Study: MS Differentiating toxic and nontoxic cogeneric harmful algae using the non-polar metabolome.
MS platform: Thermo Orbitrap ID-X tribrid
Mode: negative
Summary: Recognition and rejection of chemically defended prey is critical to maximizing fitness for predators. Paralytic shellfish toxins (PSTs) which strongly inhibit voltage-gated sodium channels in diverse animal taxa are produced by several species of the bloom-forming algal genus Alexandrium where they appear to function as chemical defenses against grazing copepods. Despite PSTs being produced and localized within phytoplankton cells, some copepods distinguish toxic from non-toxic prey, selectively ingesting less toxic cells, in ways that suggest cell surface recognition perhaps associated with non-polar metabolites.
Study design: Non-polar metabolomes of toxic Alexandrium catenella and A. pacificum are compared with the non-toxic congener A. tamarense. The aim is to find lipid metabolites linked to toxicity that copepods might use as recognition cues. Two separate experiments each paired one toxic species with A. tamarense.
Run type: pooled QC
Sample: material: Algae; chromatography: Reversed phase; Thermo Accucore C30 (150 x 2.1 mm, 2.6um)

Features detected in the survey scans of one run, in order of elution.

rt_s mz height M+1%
270 1393.997 1.9e5 61
270 674.464 1.7e5 -
270 991.580 1.6e5 57
270 679.433 1.4e5 -
270 707.620 1.3e5 -
270 846.535 1.3e5 -
270 791.677 1.2e5 -
270 479.352 1.2e5 -
271 586.505 4.8e5 42
271 293.176 3.7e5 22
271 578.479 1.4e5 -
271 635.561 1.3e5 -
272 739.516 6.8e5 57
272 704.547 4.1e5 35
272 631.458 3.8e5 53
272 1269.950 3.3e5 96
272 173.435 2.2e5 -
272 493.463 1.6e5 -
272 598.505 1.5e5 -
272 1243.934 1.4e5 -
272 425.364 1.3e5 -
272 940.614 5.3e5 56
272 676.468 2.8e5 26
272 481.463 2.6e5 -
272 1297.942 2.4e5 -
272 1179.959 2.0e5 33
272 717.579 1.7e5 54
272 862.597 1.3e5 -
272 1601.224 1.3e5 -
273 875.553 6.5e5 56
273 1385.070 2.3e5 86
273 1178.955 1.7e5 -
273 297.047 1.5e5 -
273 387.097 7.7e5 12
273 240.060 5.3e5 -
273 840.582 4.2e5 38
273 1029.596 3.8e5 -
273 314.078 3.3e5 -
273 1485.103 2.6e5 71
273 224.028 2.5e5 -
273 166.040 2.0e5 -
273 388.097 2.0e5 -
273 225.025 2.0e5 -
273 803.197 1.4e5 -
273 762.566 1.4e5 -
273 815.514 1.2e5 -
274 675.465 7.1e5 -
274 1167.260 4.1e5 97
274 713.532 3.8e5 49
274 1298.945 2.3e5 42
274 674.468 1.8e5 -
274 953.651 1.8e5 74
274 495.479 1.6e5 -
274 555.441 1.6e5 51
274 1323.941 1.4e5 63
274 1089.245 2.9e5 83
274 691.624 2.0e5 -
275 800.589 7.2e5 51
275 681.542 2.8e5 46
275 788.545 2.7e5 38
275 879.528 1.6e5 58
275 818.556 1.3e5 54
276 887.520 3.3e5 60
276 647.500 1.6e5 -
276 1213.250 1.4e5 107
276 1501.139 1.3e5 76
276 707.558 5.1e5 -
276 690.493 2.6e5 -
276 576.499 2.4e5 36
276 549.490 2.3e5 40
276 612.476 2.2e5 40
276 774.573 2.2e5 60
276 1502.086 1.6e5 116
276 705.531 1.6e5 -
277 830.564 1.8e5 -
277 743.566 1.8e5 -
277 909.517 1.6e5 54
277 790.532 1.6e5 -
277 826.564 1.3e5 75
278 798.610 4.4e5 46
278 842.555 2.3e5 66
278 736.483 2.2e5 -
278 665.609 2.3e5 -
278 1132.626 2.0e5 83
278 783.520 1.5e5 52
278 879.578 1.4e5 -
278 702.506 1.4e5 -
278 807.483 1.3e5 -
278 969.524 1.3e5 -
278 726.500 1.2e5 -
279 727.496 3.9e5 49
279 844.571 2.9e5 63
279 742.563 2.4e5 -
279 749.492 1.7e5 63
279 603.517 4.6e5 -
279 703.496 3.9e5 38
279 759.521 2.3e5 62
279 873.498 2.3e5 57
280 803.528 6.4e5 61
280 644.493 3.8e5 48
